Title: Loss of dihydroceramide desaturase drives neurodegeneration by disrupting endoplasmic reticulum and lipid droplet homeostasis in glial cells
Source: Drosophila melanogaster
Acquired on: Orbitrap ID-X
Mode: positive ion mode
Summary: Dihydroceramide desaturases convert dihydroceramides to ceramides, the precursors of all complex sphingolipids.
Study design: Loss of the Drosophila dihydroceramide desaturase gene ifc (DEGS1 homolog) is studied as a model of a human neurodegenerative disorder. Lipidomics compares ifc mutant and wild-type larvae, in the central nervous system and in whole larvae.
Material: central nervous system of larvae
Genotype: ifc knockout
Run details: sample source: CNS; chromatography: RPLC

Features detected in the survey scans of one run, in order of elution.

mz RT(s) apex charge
768.704 1346 1.3e5 1
745.632 1346 4.2e4 -
836.770 1348 1.6e5 1
771.647 1348 1.6e5 1
850.786 1348 1.1e5 1
876.801 1350 1.7e5 -
798.666 1350 1.4e5 -
799.670 1351 3.9e4 -
877.805 1351 8.7e4 -
813.637 1351 4.7e4 1
797.663 1352 2.3e5 -
862.786 1352 2.3e5 1
996.329 1352 4.3e4 1
995.330 1352 4.0e4 -
994.330 1352 4.0e4 -
824.682 1353 1.4e5 -
888.801 1354 2.1e5 1
823.678 1354 2.1e5 -
902.817 1354 1.3e5 1
825.685 1355 4.0e4 -
1095.322 1356 2.3e5 1
928.832 1358 5.7e4 1
914.817 1358 7.9e4 1
849.694 1359 8.1e4 1
874.778 1360 6.3e4 -
205.075 1363 3.9e4 -
481.889 1363 4.7e4 -
900.793 1363 4.2e4 -
875.710 1363 5.0e4 -
780.707 1363 4.8e4 1
940.832 1363 4.6e4 -
808.738 1363 4.1e4 1
870.754 1364 2.2e5 1
907.729 1364 7.7e4 -
950.796 1364 4.4e4 -
908.749 1364 2.4e5 1
898.786 1364 1.7e5 1
921.744 1364 6.9e4 1
885.673 1364 5.6e4 1
951.800 1364 4.4e4 1
